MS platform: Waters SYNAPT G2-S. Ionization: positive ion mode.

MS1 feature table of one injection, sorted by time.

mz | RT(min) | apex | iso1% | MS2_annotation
734.666 | 9.99 | 6.0e3 | - |
810.717 | 9.99 | 5.7e3 | - |
782.513 | 9.99 | 5.6e3 | - |
776.993 | 9.99 | 5.0e3 | - |
761.086 | 9.99 | 4.9e3 | - |
743.668 | 9.99 | 4.6e3 | - |
798.115 | 9.99 | 4.4e3 | - |
774.701 | 9.99 | 4.4e3 | - |
775.495 | 10.07 | 1.3e4 | 57 |
786.508 | 10.07 | 1.3e4 | - |
833.529 | 10.07 | 1.2e4 | - |
771.502 | 10.07 | 1.2e4 | - |
812.527 | 10.07 | 9.7e3 | - |
770.481 | 10.07 | 9.5e3 | - |
809.527 | 10.07 | 9.2e3 | 74 |
796.305 | 10.07 | 9.0e3 | - |
797.008 | 10.07 | 8.4e3 | - |
784.303 | 10.07 | 7.7e3 | - |
768.502 | 10.07 | 7.4e3 | - |
807.914 | 10.07 | 7.1e3 | - |
833.281 | 10.07 | 7.0e3 | - |
759.894 | 10.07 | 6.9e3 | - |
822.327 | 10.07 | 6.8e3 | - |
678.439 | 10.07 | 6.6e3 | - |
774.903 | 10.07 | 6.3e3 | - |
794.283 | 10.07 | 6.2e3 | - |
822.019 | 10.07 | 6.1e3 | - |
843.043 | 10.07 | 5.9e3 | - |
811.014 | 10.07 | 5.9e3 | - |
718.474 | 10.07 | 5.2e3 | - |
776.684 | 10.07 | 5.1e3 | - |
805.905 | 10.07 | 4.9e3 | - |
815.503 | 10.07 | 4.8e3 | - |
848.539 | 10.13 | 1.5e4 | 78 |
762.495 | 10.13 | 8.2e3 | - |
791.494 | 10.13 | 7.3e3 | - |
815.540 | 10.13 | 6.2e3 | - |
821.027 | 10.13 | 6.1e3 | - |
795.907 | 10.13 | 5.1e3 | - |
840.777 | 10.13 | 5.0e3 | - |
790.299 | 10.13 | 5.0e3 | - |
784.583 | 10.19 | 2.3e4 | 52 |
824.537 | 10.19 | 1.1e4 | - |
800.515 | 10.19 | 9.8e3 | - |
803.524 | 10.19 | 9.0e3 | - |
790.505 | 10.19 | 8.0e3 | - |
837.551 | 10.19 | 4.5e3 | - |
780.550 | 10.28 | 3.4e5 | 44 |
758.568 | 10.28 | 2.5e5 | 44 | PC 34:2, C42H80NO8P [M+H]+
796.522 | 10.28 | 8.2e4 | 49 |
807.567 | 10.28 | 1.3e4 | - |
721.476 | 10.28 | 1.0e4 | - |
823.541 | 10.28 | 9.0e3 | - |
831.546 | 10.28 | 6.1e3 | - |
740.479 | 10.34 | 1.0e4 | - |
797.922 | 10.34 | 5.3e3 | - |
779.520 | 10.34 | 4.2e3 | - |
840.538 | 10.42 | 8.4e3 | - |
829.538 | 10.42 | 7.6e3 | - |
761.488 | 10.42 | 7.1e3 | - |
812.538 | 10.42 | 6.7e3 | - |
841.555 | 10.42 | 5.7e3 | - |
760.887 | 10.42 | 5.6e3 | - |
764.281 | 10.42 | 5.1e3 | - |
747.479 | 10.42 | 5.0e3 | - |
750.892 | 10.42 | 4.8e3 | - |
761.877 | 10.42 | 4.7e3 | - |
719.465 | 10.48 | 7.2e3 | 54 |
815.523 | 10.48 | 7.1e3 | - |
707.459 | 10.48 | 6.3e3 | - |
828.543 | 10.48 | 6.1e3 | - |
765.996 | 10.48 | 5.3e3 | - |
745.974 | 10.48 | 5.3e3 | 132 |
726.453 | 10.48 | 5.3e3 | - |
839.047 | 10.48 | 4.4e3 | - |
732.978 | 10.48 | 4.3e3 | - |
744.067 | 10.48 | 4.2e3 | - |
692.453 | 10.48 | 4.1e3 | - |
791.516 | 10.56 | 9.1e3 | - |
718.463 | 10.56 | 8.4e3 | - |
783.503 | 10.56 | 7.6e3 | - |
697.439 | 10.56 | 7.4e3 | - |
733.480 | 10.56 | 7.1e3 | - |
805.515 | 10.56 | 6.0e3 | - |
828.289 | 10.56 | 5.8e3 | - |
716.454 | 10.56 | 5.5e3 | - |
738.660 | 10.56 | 5.0e3 | - |
823.311 | 10.56 | 5.0e3 | - |
709.460 | 10.56 | 4.8e3 | - |
800.723 | 10.56 | 4.7e3 | - |
767.679 | 10.56 | 4.7e3 | - |
764.681 | 10.56 | 4.6e3 | - |
780.310 | 10.56 | 4.6e3 | - |
733.285 | 10.56 | 4.5e3 | - |
801.912 | 10.56 | 4.4e3 | - |
743.076 | 10.56 | 4.4e3 | - |
806.327 | 10.56 | 4.2e3 | - |
797.723 | 10.56 | 4.1e3 | - |
775.692 | 10.56 | 4.0e3 | - |
781.502 | 10.62 | 9.5e3 | - |
